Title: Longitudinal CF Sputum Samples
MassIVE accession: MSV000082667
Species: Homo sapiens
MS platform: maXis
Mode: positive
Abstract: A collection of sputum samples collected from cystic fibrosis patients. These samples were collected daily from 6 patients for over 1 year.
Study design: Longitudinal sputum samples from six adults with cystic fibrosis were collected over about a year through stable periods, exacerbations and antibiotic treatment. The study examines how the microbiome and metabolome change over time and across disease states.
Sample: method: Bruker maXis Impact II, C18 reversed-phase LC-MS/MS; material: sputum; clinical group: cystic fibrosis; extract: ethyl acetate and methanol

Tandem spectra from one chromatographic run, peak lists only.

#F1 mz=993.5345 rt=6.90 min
173.1255, 8 | 237.1303, 8 | 340.2909, 8 | 393.2241, 21 | 394.2247, 7 | 419.2493, 7 | 462.2863, 12 | 480.3055, 100 | 481.3115, 16 | 482.3093, 22 | 482.3547, 17 | 483.3745, 8 | 506.3458, 7 | 511.3632, 9 | 630.6407, 8 | 666.6351, 17 | 755.9505, 7 | 914.4911, 11 | 915.1583, 13 | 954.4968, 10 | 957.9001, 7 | 991.5097, 7

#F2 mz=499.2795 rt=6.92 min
104.1073, 10 | 120.9673, 6 | 184.0720, 18 | 185.0711, 4 | 190.9623, 3 | 195.0019, 8 | 258.0865, 3 | 339.2873, 18 | 361.2739, 5 | 441.2362, 21 | 457.2021, 3 | 459.2458, 100 | 460.2545, 8 | 464.3538, 3 | 475.2121, 22 | 476.2173, 5 | 479.2009, 4 | 482.3576, 10 | 483.3583, 3 | 493.2250, 6 | 496.3401, 7 | 497.3381, 5

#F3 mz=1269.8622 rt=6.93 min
184.0753, 4 | 274.0878, 3 | 339.2937, 15 | 462.2896, 11 | 463.2986, 4 | 480.3071, 100 | 481.3113, 24 | 482.3576, 49 | 483.3568, 10 | 504.3391, 5 | 522.3535, 15 | 605.5571, 18 | 606.5565, 4 | 786.6030, 9 | 787.5909, 7 | 788.5911, 5 | 790.5533, 16 | 791.5593, 4 | 795.6174, 4 | 1267.9402, 8 | 1268.0214, 5 | 1269.8562, 6

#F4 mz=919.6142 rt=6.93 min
104.1065, 6 | 155.0110, 2 | 216.0646, 2 | 266.2810, 3 | 267.2843, 2 | 284.2934, 2 | 339.2878, 31 | 340.2880, 12 | 419.2500, 4 | 438.2966, 44 | 439.2994, 11 | 440.3106, 3 | 462.2993, 17 | 463.3009, 5 | 480.3067, 75 | 481.3134, 19 | 482.3593, 100 | 483.3620, 25 | 484.3579, 2 | 504.3444, 2 | 522.3521, 2 | 544.3336, 3

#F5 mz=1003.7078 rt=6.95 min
104.1063, 9 | 184.0717, 6 | 339.2891, 1 | 480.3459, 2 | 482.3588, 80 | 483.3628, 24 | 484.3685, 3 | 496.3868, 1 | 504.3440, 3 | 522.3523, 100 | 522.4736, 1 | 523.3559, 31 | 524.3610, 4 | 525.3795, 1 | 544.3344, 4 | 545.3342, 1 | 585.4624, 2 | 625.4515, 2 | 1001.7078, 1 | 1003.7116, 30

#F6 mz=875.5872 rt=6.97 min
104.1041, 5 | 155.0085, 3 | 184.0720, 20 | 198.0511, 3 | 266.2842, 7 | 284.3000, 3 | 285.2469, 2 | 285.2954, 2 | 364.2628, 7 | 395.2655, 2 | 420.2884, 7 | 421.2912, 2 | 438.2944, 100 | 439.2964, 25 | 440.3045, 4 | 485.2722, 3 | 486.2609, 2 | 502.3301, 5 | 522.3456, 3 | 544.3358, 18 | 545.3377, 4 | 560.3027, 3

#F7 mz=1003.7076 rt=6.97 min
104.1068, 8 | 105.1082, 1 | 184.0717, 8 | 339.2905, 1 | 438.3100, 2 | 480.3432, 58 | 481.3468, 14 | 482.3601, 18 | 483.3632, 5 | 485.2605, 3 | 502.3237, 2 | 504.3438, 2 | 522.3528, 100 | 523.3572, 29 | 524.3600, 6 | 536.3571, 2 | 544.3365, 7 | 545.3409, 2 | 583.4454, 1 | 625.4376, 2 | 1001.6882, 21 | 1003.7067, 14

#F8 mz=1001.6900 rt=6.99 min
104.1067, 14 | 184.0738, 6 | 203.1025, 3 | 339.2899, 4 | 438.3011, 3 | 472.2184, 3 | 480.3388, 47 | 481.3460, 12 | 482.3528, 4 | 485.2541, 4 | 486.2694, 3 | 502.3269, 3 | 522.3538, 100 | 523.3553, 38 | 524.3586, 8 | 544.3367, 7 | 545.2878, 4 | 585.2568, 3 | 605.5490, 3 | 768.7814, 4 | 871.8848, 3 | 1001.6830, 14

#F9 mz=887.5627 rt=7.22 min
153.1572, 9 | 184.0746, 33 | 253.1048, 7 | 267.2611, 7 | 283.0201, 28 | 284.0206, 10 | 289.2414, 9 | 339.2797, 14 | 340.2950, 11 | 341.3022, 40 | 498.7924, 9 | 605.5510, 7 | 606.5601, 7 | 625.5181, 35 | 625.5750, 8 | 626.5201, 23 | 627.5328, 91 | 628.5374, 51 | 629.5477, 100 | 630.5584, 26 | 631.5663, 20 | 884.7437, 13

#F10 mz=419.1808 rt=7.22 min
81.0720, 8 | 84.0803, 6 | 96.0490, 5 | 98.9930, 5 | 121.0965, 14 | 140.9318, 7 | 184.0666, 5 | 187.1492, 6 | 205.0854, 5 | 221.1514, 6 | 238.0351, 6 | 247.1172, 4 | 261.1064, 4 | 261.9763, 4 | 265.1200, 7 | 285.1051, 4 | 298.1470, 5 | 331.1805, 5 | 351.1931, 4 | 419.1821, 100

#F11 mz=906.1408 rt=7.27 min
101.0719, 8 | 124.0783, 11 | 184.0709, 27 | 215.1026, 9 | 227.1188, 10 | 320.0683, 9 | 490.3330, 10 | 494.3336, 14 | 496.3722, 9 | 507.4938, 11 | 626.5153, 10 | 627.5336, 56 | 627.6512, 10 | 628.5385, 28 | 629.4921, 10 | 629.5449, 47 | 630.5539, 18 | 632.5526, 11 | 891.5886, 11 | 901.4952, 9 | 902.6909, 11 | 906.1414, 100

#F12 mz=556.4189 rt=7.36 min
81.0692, 3 | 81.0969, 3 | 102.0919, 5 | 103.0938, 3 | 104.1080, 4 | 105.0718, 2 | 106.1174, 3 | 128.1079, 7 | 129.1034, 3 | 141.0586, 3 | 145.0468, 7 | 172.1065, 3 | 180.1078, 2 | 255.1213, 3 | 255.2302, 44 | 256.2350, 16 | 264.2607, 3 | 279.1136, 3 | 312.2880, 100 | 313.2953, 16 | 338.3074, 4 | 556.4206, 18

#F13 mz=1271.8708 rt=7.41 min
184.0781, 4 | 339.2888, 3 | 341.3020, 8 | 421.2794, 2 | 464.3102, 8 | 465.3093, 3 | 482.3226, 100 | 483.3247, 20 | 484.3278, 7 | 504.2988, 2 | 605.5479, 13 | 606.5529, 8 | 745.5917, 3 | 759.6254, 2 | 760.5678, 2 | 786.5983, 11 | 787.5933, 10 | 788.5369, 2 | 788.6107, 5 | 790.5537, 12 | 791.5604, 6 | 792.5873, 2

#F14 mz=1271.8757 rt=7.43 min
184.0719, 7 | 310.3092, 3 | 341.3044, 9 | 464.3103, 13 | 465.3131, 5 | 482.3224, 100 | 483.3224, 19 | 484.3323, 4 | 524.3241, 3 | 524.3710, 9 | 605.5508, 27 | 606.5511, 7 | 786.6107, 9 | 787.6049, 11 | 788.6140, 4 | 789.6252, 4 | 790.5632, 11 | 791.5602, 8 | 792.5895, 4 | 1267.9767, 4 | 1269.9451, 4 | 1271.8853, 4

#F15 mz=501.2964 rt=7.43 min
113.0597, 3 | 139.0071, 2 | 170.9704, 3 | 171.0986, 2 | 182.0804, 2 | 186.1319, 2 | 190.9644, 3 | 195.0023, 5 | 195.1147, 2 | 209.0836, 4 | 301.1398, 2 | 341.3011, 17 | 342.3059, 3 | 361.2845, 5 | 410.2726, 2 | 443.2511, 8 | 461.2622, 100 | 462.2626, 5 | 465.3820, 2 | 477.2245, 6 | 478.2361, 2 | 495.2232, 6

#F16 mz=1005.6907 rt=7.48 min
104.1082, 13 | 184.0758, 8 | 186.0768, 11 | 197.0431, 10 | 292.1022, 8 | 337.2911, 8 | 482.3146, 16 | 482.3607, 11 | 490.3145, 7 | 513.2964, 7 | 524.3657, 100 | 525.3833, 7 | 546.3462, 26 | 626.5026, 9 | 650.3610, 9 | 667.3912, 7 | 713.4651, 9 | 747.4164, 7 | 792.4589, 8 | 818.5887, 7 | 852.9983, 7 | 877.5084, 7

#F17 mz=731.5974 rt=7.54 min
104.1068, 1 | 124.9991, 2 | 184.0725, 100 | 185.0752, 5 | 186.0784, 2 | 265.2527, 1 | 306.2846, 1 | 307.2985, 3 | 308.2938, 2 | 337.2722, 16 | 338.2755, 5 | 339.2881, 34 | 340.2910, 6 | 341.2930, 2 | 390.2856, 1 | 392.2909, 7 | 587.5419, 2 | 588.5449, 1 | 589.5497, 3 | 590.5511, 2 | 591.5654, 4 | 592.5765, 2

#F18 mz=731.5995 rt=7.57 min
86.0966, 1 | 95.0838, 1 | 124.9989, 3 | 135.1169, 1 | 184.0724, 100 | 185.0761, 4 | 265.2507, 3 | 294.3131, 2 | 307.2962, 4 | 308.2968, 2 | 337.2716, 13 | 338.2730, 5 | 339.2873, 35 | 340.2926, 6 | 367.3229, 2 | 392.2915, 9 | 393.3016, 2 | 587.5339, 2 | 589.5583, 3 | 590.5510, 2 | 591.5626, 4 | 731.5956, 1

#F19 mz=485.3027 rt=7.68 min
93.0686, 9 | 125.0659, 7 | 141.0522, 5 | 155.0053, 6 | 177.0041, 12 | 193.0843, 8 | 312.3190, 8 | 313.2903, 8 | 323.1432, 6 | 341.3061, 11 | 347.3057, 6 | 357.2497, 9 | 365.3026, 9 | 383.3284, 7 | 387.9072, 11 | 445.2707, 100 | 446.3095, 13 | 447.0934, 6 | 482.3471, 7 | 483.1671, 11

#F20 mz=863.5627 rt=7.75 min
123.1178, 6 | 149.1334, 13 | 184.0740, 42 | 232.0974, 6 | 265.2616, 7 | 271.1284, 8 | 333.1720, 6 | 341.2820, 7 | 376.1718, 6 | 389.3073, 11 | 493.3675, 6 | 558.4080, 8 | 599.5071, 8 | 601.2936, 7 | 601.5192, 23 | 602.5135, 13 | 603.5327, 100 | 604.5366, 43 | 605.5445, 79 | 606.5545, 34 | 799.8961, 6 | 823.6114, 9

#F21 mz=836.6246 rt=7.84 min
184.0725, 100 | 185.0760, 6 | 186.0792, 6 | 207.9957, 4 | 263.2363, 5 | 270.2346, 4 | 361.2706, 29 | 362.2722, 11 | 364.2942, 5 | 371.3649, 4 | 475.3642, 5 | 520.3646, 4 | 575.5099, 10 | 576.5108, 5 | 577.5159, 7 | 578.5131, 4 | 578.5446, 4 | 579.5182, 3 | 653.5540, 9 | 655.5591, 8 | 693.6172, 5 | 747.4891, 8

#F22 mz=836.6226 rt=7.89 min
184.0728, 100 | 207.9958, 3 | 343.1766, 3 | 361.2750, 13 | 361.3308, 4 | 362.2779, 11 | 363.2837, 7 | 474.3698, 9 | 491.1843, 3 | 575.4971, 8 | 577.5139, 9 | 578.5187, 4 | 651.5396, 4 | 652.5316, 6 | 653.5536, 6 | 654.5525, 4 | 655.5613, 8 | 693.6235, 7 | 695.6235, 4 | 747.4878, 5 | 773.5145, 3 | 834.6238, 4

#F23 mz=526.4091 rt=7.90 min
84.0795, 3 | 95.0837, 6 | 102.0914, 19 | 104.1093, 4 | 115.0376, 4 | 123.1178, 18 | 127.1514, 4 | 184.0706, 12 | 188.1322, 4 | 255.2304, 71 | 256.2408, 6 | 257.2242, 3 | 258.1172, 4 | 269.2407, 3 | 298.1958, 3 | 312.2901, 100 | 313.2913, 40 | 314.2934, 6 | 338.3067, 8 | 381.1984, 3 | 476.7288, 4 | 526.4063, 12

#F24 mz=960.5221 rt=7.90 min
120.0800, 27 | 237.1219, 100 | 238.1247, 19 | 555.2597, 8 | 650.3417, 9 | 683.3221, 10 | 684.3221, 10 | 686.8533, 9 | 704.2902, 12 | 742.3839, 8 | 742.5650, 8 | 782.3829, 12 | 879.4370, 8 | 881.4655, 13 | 889.9890, 8 | 890.4962, 14 | 930.2136, 8 | 930.5052, 8 | 930.8287, 11 | 955.5355, 13 | 956.0453, 11 | 956.5564, 12

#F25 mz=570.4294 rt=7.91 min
149.0581, 5 | 149.0755, 2 | 163.1125, 9 | 181.0976, 57 | 182.1031, 6 | 205.1269, 2 | 217.0865, 3 | 219.1739, 19 | 237.1601, 100 | 238.1631, 23 | 293.2201, 10 | 297.1505, 2 | 309.1717, 2 | 329.1483, 30 | 330.1526, 8 | 385.2111, 45 | 386.2120, 15 | 401.2254, 2 | 441.2739, 37 | 442.2786, 5 | 443.2796, 2 | 497.3538, 2

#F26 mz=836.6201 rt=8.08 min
146.9806, 4 | 159.0889, 4 | 184.0728, 100 | 185.0764, 9 | 207.9942, 5 | 269.2214, 3 | 361.2697, 27 | 362.2721, 13 | 363.2791, 4 | 389.3086, 5 | 474.3581, 3 | 475.3787, 5 | 575.5010, 9 | 576.5195, 4 | 577.5206, 6 | 650.5168, 5 | 653.5523, 8 | 655.5636, 7 | 693.6097, 4 | 719.0801, 3 | 773.5095, 3 | 776.5929, 4

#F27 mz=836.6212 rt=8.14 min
123.1192, 3 | 149.1282, 4 | 184.0730, 100 | 185.0751, 8 | 229.1528, 3 | 361.2702, 22 | 362.2823, 5 | 363.2912, 3 | 391.3141, 4 | 474.3730, 3 | 484.2898, 3 | 575.5042, 9 | 577.5104, 7 | 578.5323, 4 | 652.5986, 3 | 653.5425, 4 | 655.5636, 5 | 693.6128, 5 | 776.6163, 4 | 777.5844, 7 | 778.6050, 3 | 836.6221, 12

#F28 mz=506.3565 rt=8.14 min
118.0940, 4 | 127.0735, 5 | 177.1333, 4 | 191.0686, 5 | 195.0605, 4 | 205.1953, 5 | 222.2200, 5 | 251.1785, 5 | 252.2726, 5 | 263.0446, 21 | 290.2191, 6 | 311.2128, 4 | 319.1067, 18 | 335.3469, 7 | 352.3488, 8 | 361.2075, 4 | 375.1750, 100 | 376.1740, 15 | 377.1733, 7 | 397.1510, 6 | 431.2317, 31 | 432.2432, 9

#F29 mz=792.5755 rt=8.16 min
95.0849, 2 | 109.0996, 2 | 146.9824, 2 | 184.0726, 75 | 185.0757, 3 | 186.0764, 2 | 265.2518, 5 | 267.2687, 3 | 339.2875, 6 | 341.3026, 4 | 352.2831, 5 | 353.2906, 2 | 354.2975, 2 | 603.5320, 3 | 604.5361, 3 | 605.5484, 100 | 606.5521, 46 | 607.5557, 12 | 733.5048, 4 | 735.5304, 3 | 788.6036, 2 | 792.5791, 4

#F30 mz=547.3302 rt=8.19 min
133.0639, 3 | 135.1223, 3 | 138.1006, 2 | 147.1140, 3 | 149.1450, 2 | 164.0966, 2 | 181.0256, 2 | 263.0457, 9 | 277.1620, 2 | 319.1074, 39 | 320.1134, 11 | 327.9426, 3 | 375.1693, 100 | 376.1736, 25 | 377.1706, 4 | 390.3583, 4 | 393.1742, 2 | 395.4332, 2 | 431.2357, 24 | 432.2344, 9 | 487.2873, 3 | 528.4722, 2

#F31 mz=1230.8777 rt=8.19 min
184.0726, 56 | 185.0777, 5 | 519.2177, 4 | 601.5214, 5 | 605.5375, 5 | 606.5602, 4 | 720.5891, 5 | 742.5611, 15 | 743.5693, 8 | 744.5886, 100 | 745.5911, 54 | 746.6025, 69 | 747.6104, 27 | 748.6080, 4 | 749.6239, 4 | 760.5808, 5 | 766.5742, 4 | 767.5893, 4 | 768.5672, 6 | 782.5660, 4 | 786.5990, 5 | 793.5787, 5

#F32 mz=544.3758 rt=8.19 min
109.0655, 2 | 121.0980, 2 | 123.1181, 2 | 215.1364, 2 | 227.1763, 2 | 229.1970, 2 | 232.0906, 2 | 251.1574, 2 | 263.0409, 5 | 313.1801, 2 | 318.9554, 2 | 319.1097, 29 | 320.1126, 5 | 332.3314, 2 | 373.3651, 2 | 375.1694, 100 | 376.1724, 9 | 377.1718, 4 | 431.2348, 20 | 432.2335, 3 | 470.3375, 2 | 487.2958, 10

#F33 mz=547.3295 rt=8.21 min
97.0634, 2 | 119.0837, 1 | 184.0726, 1 | 263.0442, 8 | 319.1062, 37 | 320.1137, 4 | 337.1190, 3 | 375.1703, 100 | 375.2487, 1 | 376.1733, 37 | 377.1722, 3 | 393.1800, 2 | 393.2120, 1 | 401.2985, 1 | 431.2330, 25 | 432.2349, 9 | 433.2361, 2 | 447.3349, 1 | 487.2978, 9 | 488.2964, 4 | 489.7455, 1 | 509.2774, 6

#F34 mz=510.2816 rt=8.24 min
101.0578, 2 | 104.1083, 3 | 121.1037, 3 | 125.0008, 3 | 128.9827, 2 | 139.1093, 2 | 140.0645, 2 | 153.1118, 3 | 193.0822, 2 | 198.0460, 3 | 203.1406, 2 | 209.0700, 3 | 259.1658, 3 | 303.1778, 4 | 389.1980, 2 | 397.1490, 3 | 453.2144, 31 | 454.2133, 11 | 455.2130, 3 | 474.1873, 2 | 480.1370, 4 | 510.2814, 100

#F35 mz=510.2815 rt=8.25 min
95.0494, 15 | 95.0882, 21 | 124.9998, 27 | 133.0907, 11 | 140.0663, 9 | 142.0233, 12 | 166.0765, 10 | 184.0711, 15 | 216.1242, 11 | 221.1135, 21 | 224.9447, 9 | 225.1091, 12 | 229.1994, 10 | 255.2221, 13 | 293.1373, 9 | 339.9790, 10 | 397.1539, 15 | 428.3425, 12 | 453.2162, 28 | 454.2218, 12 | 490.3016, 10 | 510.2781, 100

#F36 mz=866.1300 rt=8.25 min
184.0739, 15 | 306.2226, 4 | 376.2332, 9 | 377.3215, 5 | 383.2415, 5 | 390.3163, 5 | 476.3937, 5 | 504.3235, 5 | 509.2748, 10 | 521.4788, 10 | 537.3145, 5 | 601.5154, 6 | 602.5298, 10 | 603.5312, 100 | 604.5355, 47 | 605.4874, 4 | 605.5469, 56 | 606.5435, 28 | 608.6015, 5 | 753.0614, 4 | 863.6581, 5 | 866.1304, 16

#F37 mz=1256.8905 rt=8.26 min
184.0717, 27 | 276.1317, 4 | 364.2590, 3 | 366.1308, 4 | 720.5827, 5 | 744.5990, 7 | 766.5792, 14 | 767.5714, 13 | 768.5878, 34 | 769.5695, 4 | 769.6086, 5 | 770.6060, 100 | 771.6128, 45 | 772.6208, 45 | 773.6206, 14 | 774.6604, 8 | 783.6035, 4 | 786.6060, 6 | 792.5815, 4 | 814.6311, 4 | 822.6278, 4 | 856.7185, 3

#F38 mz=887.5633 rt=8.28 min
121.0992, 11 | 135.1146, 6 | 184.0723, 70 | 185.0764, 8 | 257.1749, 6 | 267.2648, 7 | 269.2294, 11 | 283.0178, 36 | 339.2922, 10 | 340.3093, 7 | 341.3046, 55 | 342.3070, 9 | 625.5113, 15 | 626.5234, 17 | 627.5380, 100 | 628.5348, 63 | 629.5464, 90 | 630.5510, 30 | 631.5706, 7 | 790.0204, 7 | 884.7472, 8 | 885.6141, 7

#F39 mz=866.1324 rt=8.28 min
184.0729, 10 | 318.1790, 5 | 365.1711, 5 | 377.2990, 5 | 445.2384, 5 | 487.3082, 7 | 581.3268, 5 | 601.5132, 8 | 602.5281, 11 | 603.5325, 79 | 604.5415, 35 | 605.5500, 100 | 606.5498, 44 | 607.5569, 10 | 683.6099, 6 | 746.6041, 6 | 799.4732, 5 | 817.4467, 7 | 845.5033, 7 | 862.6260, 11 | 863.6429, 9 | 866.1394, 20

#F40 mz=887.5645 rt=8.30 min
95.0886, 7 | 147.0798, 6 | 157.0857, 6 | 184.0730, 95 | 185.0766, 9 | 185.1330, 6 | 283.0199, 28 | 340.2991, 8 | 341.3053, 45 | 342.3081, 10 | 363.2967, 6 | 625.5171, 11 | 626.5233, 6 | 627.5349, 100 | 628.5338, 52 | 629.5451, 77 | 630.5571, 29 | 742.5869, 10 | 884.7468, 10 | 885.5328, 14 | 885.7745, 6 | 887.5616, 7

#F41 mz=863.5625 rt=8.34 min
184.0712, 100 | 185.0757, 9 | 207.9915, 7 | 213.1596, 8 | 231.1651, 9 | 245.2429, 7 | 264.2721, 10 | 265.2531, 8 | 291.2272, 8 | 293.1749, 7 | 315.1672, 7 | 359.1819, 8 | 601.5189, 32 | 602.5201, 20 | 603.5302, 90 | 604.5380, 38 | 605.5466, 66 | 606.5486, 30 | 714.3676, 9 | 744.5956, 10 | 811.0758, 7 | 829.9450, 7

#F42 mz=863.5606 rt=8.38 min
95.0867, 7 | 125.1329, 7 | 149.1274, 8 | 184.0736, 100 | 185.0726, 7 | 259.0929, 7 | 263.2398, 6 | 265.2511, 7 | 267.2610, 8 | 309.1284, 6 | 339.2843, 11 | 387.2900, 12 | 388.2898, 7 | 540.2800, 6 | 601.5132, 23 | 602.5157, 13 | 603.5297, 63 | 603.6091, 7 | 604.5356, 39 | 605.5482, 63 | 606.5416, 24 | 607.5461, 10

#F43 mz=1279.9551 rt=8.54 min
184.0730, 22 | 186.0776, 5 | 365.2634, 4 | 605.5577, 6 | 720.5767, 6 | 746.5989, 7 | 756.5573, 7 | 760.5838, 100 | 760.6931, 5 | 761.5886, 36 | 762.5960, 17 | 767.6242, 5 | 782.5751, 7 | 783.5591, 4 | 786.6069, 5 | 792.5991, 5 | 796.6322, 4 | 808.5848, 9 | 810.6347, 5 | 818.6291, 5 | 849.6416, 5 | 858.6642, 5

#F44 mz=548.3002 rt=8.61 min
83.0582, 2 | 107.0867, 3 | 109.0628, 2 | 111.0422, 8 | 117.0677, 5 | 119.0845, 100 | 120.0886, 15 | 133.0638, 17 | 135.0798, 10 | 155.0840, 3 | 159.1223, 5 | 199.1148, 3 | 205.0840, 3 | 235.1540, 3 | 251.0955, 3 | 261.1146, 3 | 263.1292, 11 | 264.1295, 13 | 307.1508, 3 | 376.1772, 3 | 419.2938, 3 | 431.2323, 3

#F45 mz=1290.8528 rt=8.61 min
184.0735, 19 | 184.1287, 2 | 185.0759, 2 | 564.4396, 3 | 720.5812, 1 | 756.5746, 2 | 757.5549, 2 | 758.5931, 2 | 759.6098, 1 | 760.5850, 100 | 760.7975, 1 | 761.5896, 55 | 762.5932, 15 | 763.5913, 2 | 770.6006, 1 | 797.6314, 1

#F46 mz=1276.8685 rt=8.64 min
173.0176, 3 | 184.0724, 29 | 366.1290, 3 | 700.4511, 3 | 720.5945, 3 | 742.5630, 5 | 743.5730, 12 | 744.5913, 61 | 745.5908, 36 | 746.6016, 100 | 747.6058, 28 | 747.7168, 4 | 748.6061, 16 | 749.6176, 4 | 760.5928, 10 | 761.5911, 5 | 762.5880, 3 | 782.5669, 4 | 786.5989, 3 | 787.6158, 4 | 808.5858, 4 | 828.6818, 3

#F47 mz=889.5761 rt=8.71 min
97.1197, 11 | 99.0537, 7 | 155.0105, 9 | 167.0995, 8 | 184.0731, 82 | 270.2425, 8 | 283.0163, 47 | 326.9794, 7 | 327.1332, 7 | 341.3040, 33 | 342.3083, 11 | 577.5029, 7 | 605.5342, 10 | 627.5344, 100 | 628.5407, 29 | 629.5524, 99 | 630.5533, 63 | 631.5466, 21 | 669.3769, 8 | 692.7484, 8 | 771.6630, 9 | 783.5800, 7

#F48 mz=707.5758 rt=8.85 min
84.0819, 3 | 112.1196, 2 | 123.1021, 2 | 159.1028, 3 | 184.0733, 100 | 185.0736, 10 | 186.0828, 2 | 269.2256, 2 | 309.3031, 3 | 312.3038, 2 | 313.2722, 6 | 339.2862, 9 | 340.2920, 5 | 341.2968, 9 | 342.3024, 3 | 428.2553, 3 | 543.9608, 3 | 563.5410, 17 | 564.5456, 10 | 565.5420, 3 | 566.5626, 4 | 707.5705, 2

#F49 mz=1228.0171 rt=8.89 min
184.0733, 13 | 185.0750, 5 | 227.1232, 3 | 591.3874, 3 | 720.6041, 5 | 743.5817, 3 | 744.5942, 6 | 746.6093, 4 | 746.6362, 4 | 756.5401, 3 | 756.5773, 3 | 760.5837, 100 | 760.6893, 4 | 761.5923, 43 | 762.6002, 19 | 766.5538, 3 | 770.5961, 4 | 782.5771, 6 | 783.5620, 8 | 786.6047, 4 | 792.6128, 4 | 1009.2034, 3

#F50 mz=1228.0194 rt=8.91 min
184.0731, 37 | 185.0734, 6 | 357.0353, 3 | 484.2733, 3 | 734.5724, 3 | 735.5677, 8 | 735.6183, 4 | 741.5374, 4 | 743.6082, 3 | 756.5412, 4 | 758.6214, 4 | 760.5826, 100 | 760.7488, 6 | 761.5916, 45 | 762.5964, 20 | 763.6436, 5 | 782.5687, 8 | 783.5742, 9 | 792.6311, 4 | 794.5512, 4 | 823.6396, 4 | 880.6877, 4

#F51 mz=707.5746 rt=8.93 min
104.1099, 3 | 121.1008, 3 | 134.1081, 4 | 184.0722, 100 | 184.1526, 3 | 185.0772, 12 | 240.2346, 3 | 268.2242, 7 | 308.2937, 3 | 309.3022, 4 | 339.2899, 6 | 340.2891, 8 | 341.2919, 6 | 362.2719, 3 | 364.2568, 4 | 524.5273, 3 | 563.5355, 11 | 564.5406, 12 | 565.5601, 7 | 566.5524, 3 | 703.7527, 4 | 707.5657, 3

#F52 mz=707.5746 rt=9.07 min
84.0929, 2 | 111.1163, 3 | 120.0729, 2 | 121.1017, 2 | 153.0936, 2 | 184.0724, 100 | 185.0761, 11 | 191.1812, 2 | 263.2599, 3 | 267.2871, 2 | 281.2885, 2 | 308.2959, 3 | 313.2768, 2 | 315.2718, 3 | 339.2883, 11 | 340.2900, 14 | 341.2958, 5 | 364.2617, 2 | 563.5361, 18 | 564.5399, 8 | 565.5441, 4 | 707.5785, 3

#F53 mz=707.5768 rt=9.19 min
86.0974, 5 | 104.1085, 3 | 125.0010, 5 | 155.1763, 3 | 184.0725, 100 | 185.0735, 13 | 211.1407, 4 | 259.1694, 3 | 278.2224, 3 | 280.2685, 5 | 308.2921, 3 | 313.2739, 5 | 339.2864, 9 | 340.2916, 17 | 341.2948, 9 | 364.2495, 5 | 398.2746, 3 | 482.3633, 3 | 493.2278, 3 | 563.5399, 23 | 564.5391, 15 | 565.5551, 6

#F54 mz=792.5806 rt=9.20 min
125.0000, 1 | 146.9813, 2 | 184.0728, 100 | 185.0760, 10 | 186.0773, 3 | 265.2517, 3 | 267.2673, 1 | 339.2885, 2 | 352.2850, 2 | 353.2853, 1 | 604.5378, 1 | 605.5489, 39 | 606.5518, 18 | 607.5533, 5 | 609.5190, 1 | 733.5139, 4 | 735.5225, 2 | 737.5516, 2 | 788.6140, 4 | 789.6229, 4 | 790.6256, 2 | 792.5805, 4

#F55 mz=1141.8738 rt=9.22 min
184.0737, 33 | 605.5540, 14 | 707.4592, 9 | 718.5764, 8 | 737.5174, 8 | 743.5858, 13 | 746.6108, 10 | 756.5612, 19 | 758.5893, 10 | 760.5905, 22 | 761.5793, 15 | 766.5996, 12 | 768.5872, 15 | 771.6064, 11 | 782.5667, 100 | 783.5619, 42 | 784.5660, 10 | 786.6087, 8 | 794.6010, 8 | 796.6321, 8 | 808.5919, 20 | 813.6640, 11

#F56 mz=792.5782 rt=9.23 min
124.9993, 1 | 146.9818, 2 | 184.0727, 100 | 185.0770, 9 | 186.0772, 2 | 265.2513, 2 | 267.2669, 1 | 339.2889, 2 | 341.3049, 1 | 352.2829, 3 | 603.5273, 2 | 605.5490, 35 | 606.5517, 16 | 607.5542, 4 | 733.5114, 3 | 734.5136, 1 | 735.5305, 2 | 737.5443, 2 | 788.6086, 3 | 789.6144, 3 | 790.6234, 1 | 792.5842, 2

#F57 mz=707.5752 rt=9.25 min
97.1062, 3 | 98.9815, 2 | 125.0047, 2 | 127.1417, 2 | 135.0415, 3 | 135.1137, 2 | 184.0725, 100 | 185.0778, 14 | 247.2604, 2 | 266.2746, 2 | 282.2792, 3 | 308.2881, 4 | 339.2897, 7 | 340.2960, 13 | 341.2962, 7 | 364.2605, 3 | 563.5425, 8 | 563.5898, 2 | 564.5355, 14 | 564.5778, 4 | 565.5424, 6 | 566.5424, 2

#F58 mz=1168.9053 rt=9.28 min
184.0716, 47 | 528.2031, 6 | 605.5466, 6 | 666.4271, 7 | 683.6277, 11 | 734.5644, 8 | 736.5750, 9 | 740.5636, 8 | 756.5544, 14 | 758.3700, 6 | 760.5843, 100 | 761.5848, 37 | 762.5853, 13 | 766.5698, 21 | 768.5886, 8 | 770.6181, 7 | 782.5763, 13 | 782.6453, 8 | 783.5882, 14 | 786.5848, 7 | 787.5721, 7 | 796.6055, 8

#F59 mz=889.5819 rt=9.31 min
125.0017, 8 | 184.0732, 100 | 195.1369, 11 | 204.0389, 7 | 324.9975, 7 | 341.3025, 18 | 345.2719, 6 | 361.2816, 7 | 389.3058, 13 | 404.2090, 10 | 518.3931, 8 | 535.3360, 9 | 627.5282, 16 | 628.5411, 32 | 629.5470, 34 | 630.5552, 17 | 630.8396, 8 | 644.5422, 7 | 760.5816, 7 | 775.5865, 6 | 852.6404, 7 | 885.7487, 11

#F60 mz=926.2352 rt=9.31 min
184.0750, 14 | 185.0930, 5 | 207.1027, 8 | 299.2124, 5 | 337.2714, 5 | 381.1886, 5 | 527.2960, 5 | 651.3568, 5 | 681.4266, 6 | 708.4845, 5 | 756.5525, 12 | 761.5844, 6 | 782.5588, 8 | 789.9889, 5 | 922.0120, 100 | 922.1224, 5 | 922.4440, 5 | 923.0088, 52 | 923.2497, 5 | 923.6536, 6 | 923.9709, 5 | 924.0569, 11

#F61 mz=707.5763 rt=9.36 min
86.0920, 3 | 97.1049, 4 | 99.0427, 4 | 104.0972, 4 | 115.0360, 3 | 120.0776, 3 | 184.0730, 100 | 185.0768, 10 | 221.2269, 3 | 263.2568, 3 | 279.2621, 4 | 308.2947, 6 | 314.2780, 6 | 339.2859, 4 | 340.2892, 7 | 341.2919, 6 | 382.0263, 4 | 410.2224, 3 | 563.5366, 21 | 564.5435, 11 | 565.5485, 10 | 590.5262, 3

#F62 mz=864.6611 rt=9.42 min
86.0934, 6 | 99.0831, 7 | 121.1018, 7 | 184.0719, 100 | 185.0771, 30 | 186.0735, 6 | 207.0966, 7 | 292.1331, 7 | 311.2926, 10 | 337.2649, 6 | 387.2853, 14 | 389.3094, 9 | 474.3926, 6 | 509.1858, 6 | 603.5466, 16 | 604.5324, 19 | 605.5428, 8 | 605.5786, 7 | 606.5411, 7 | 733.6210, 6 | 793.5946, 9 | 862.6273, 7

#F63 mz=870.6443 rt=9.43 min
124.9997, 4 | 146.9792, 7 | 184.0734, 100 | 184.1346, 6 | 191.0669, 3 | 211.2413, 3 | 251.1228, 4 | 283.0160, 4 | 336.0840, 4 | 339.2908, 5 | 587.2110, 3 | 606.5474, 4 | 811.5549, 4 | 812.5425, 4 | 813.5765, 15 | 814.5690, 9 | 815.5848, 5 | 866.6806, 3 | 866.8552, 3 | 868.6200, 4 | 868.7021, 5 | 870.6332, 6
